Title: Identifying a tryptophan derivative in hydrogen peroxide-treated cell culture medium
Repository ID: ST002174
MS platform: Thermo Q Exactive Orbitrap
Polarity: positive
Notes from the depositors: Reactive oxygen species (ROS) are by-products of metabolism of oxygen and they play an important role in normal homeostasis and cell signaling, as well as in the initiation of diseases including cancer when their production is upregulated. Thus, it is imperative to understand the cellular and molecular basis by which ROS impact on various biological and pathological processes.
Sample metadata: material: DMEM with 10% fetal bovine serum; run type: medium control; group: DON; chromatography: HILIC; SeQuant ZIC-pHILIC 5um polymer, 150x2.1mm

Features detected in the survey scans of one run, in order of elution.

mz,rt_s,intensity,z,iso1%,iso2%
151.0977,142,5.1e4,-,-,-
179.0922,142,4.2e4,-,-,-
193.1079,142,3.8e4,-,-,-
108.0560,142,3.7e4,-,-,-
164.0929,142,3.6e4,-,-,-
141.0507,142,2.7e4,-,-,-
261.1200,145,3.6e4,-,-,-
257.1485,148,3.1e4,-,-,-
250.0501,149,8.5e4,-,-,-
172.1157,149,5.0e4,-,-,-
239.1383,150,2.2e5,1,11,-
214.0903,151,3.0e5,-,-,-
212.1500,151,7.7e4,-,-,-
212.0396,153,7.2e4,-,-,-
838.5574,153,3.9e4,-,-,-
790.5559,154,7.2e4,1,62,-
376.3122,154,6.2e4,-,-,-
339.2883,154,5.0e4,-,-,-
362.9857,154,2.9e4,-,-,-
904.5885,155,2.1e5,1,45,15
355.2256,155,1.8e5,1,27,-
362.2966,155,1.1e5,2,44,-
540.4247,155,9.5e4,1,26,-
369.3510,155,8.1e4,-,-,-
627.5335,155,7.3e4,-,-,-
194.0842,155,7.1e4,-,-,-
532.3538,155,5.7e4,-,-,-
383.2165,155,5.5e4,-,-,-
466.2271,155,4.6e4,-,-,-
638.5708,155,4.3e4,-,-,-
612.5552,155,4.0e4,-,-,-
902.5732,155,3.5e4,-,-,-
313.1746,155,3.4e4,-,-,-
680.4789,157,2.0e5,1,45,-
384.5807,157,8.8e4,-,-,-
628.1949,157,6.0e4,-,-,-
658.5965,157,4.9e4,-,-,-
662.5710,157,4.6e4,-,-,-
722.5098,157,4.4e4,-,-,-
654.3305,159,3.2e5,1,30,-
796.6185,159,2.7e5,1,56,25
350.2057,159,2.3e5,2,34,-
566.5496,159,2.0e5,1,36,-
294.8602,159,1.5e5,3,55,-
554.1748,159,1.3e5,-,-,-
756.5527,159,1.2e5,-,-,-
434.7788,159,1.2e5,2,58,-
742.5734,159,1.2e5,1,51,-
663.4526,159,1.1e5,1,38,-
510.4872,159,1.1e5,-,-,-
540.4609,159,9.7e4,-,-,-
772.5837,159,9.5e4,-,-,-
764.5580,159,8.7e4,-,-,-
487.2959,159,7.6e4,-,-,-
702.2122,159,7.5e4,3,187,-
748.5256,159,7.0e4,-,-,-
491.3729,159,6.9e4,-,-,-
648.6281,159,6.6e4,-,-,-
212.1516,159,6.1e4,-,-,-
776.2314,159,5.8e4,-,-,-
745.5571,159,5.8e4,-,-,-
260.6872,159,5.1e4,-,-,-
444.4035,159,4.7e4,-,-,-
820.6183,159,4.2e4,-,-,-
549.4148,159,4.2e4,-,-,-
738.5414,159,3.7e4,-,-,-
68.7999,159,3.6e4,-,-,-
453.4038,160,3.3e5,1,30,-
792.5880,160,3.3e5,1,54,-
750.5416,160,2.8e5,1,49,-
780.5523,160,2.5e5,1,45,-
806.5675,160,2.5e5,1,48,-
440.3146,160,2.1e5,-,-,-
774.6004,160,1.9e5,1,41,-
774.6366,160,1.7e5,1,58,-
795.6287,160,1.6e5,-,-,-
836.6147,160,1.5e5,1,65,-
834.5984,160,1.4e5,1,58,-
720.5902,160,1.3e5,1,57,-
768.5530,160,1.3e5,1,56,-
556.2741,160,1.3e5,-,-,-
441.7866,160,1.2e5,2,57,-
811.6663,160,1.2e5,1,55,-
792.6098,160,1.2e5,-,-,-
692.5581,160,1.2e5,-,-,-
440.4088,160,1.2e5,-,-,-
391.2830,160,1.1e5,-,-,-
437.4092,160,1.0e5,-,-,-
728.5579,160,1.0e5,1,48,-
409.3778,160,9.5e4,-,-,-
785.6512,160,8.7e4,-,-,-
520.3677,160,7.6e4,-,-,-
796.5825,160,7.5e4,-,-,-
468.4402,160,7.2e4,-,-,-
568.4922,160,6.8e4,-,-,-
506.2528,160,6.6e4,-,-,-
719.5408,160,6.5e4,-,-,-
832.5831,160,6.5e4,-,-,-
800.6500,160,6.5e4,-,-,-
451.3881,160,6.3e4,-,-,-
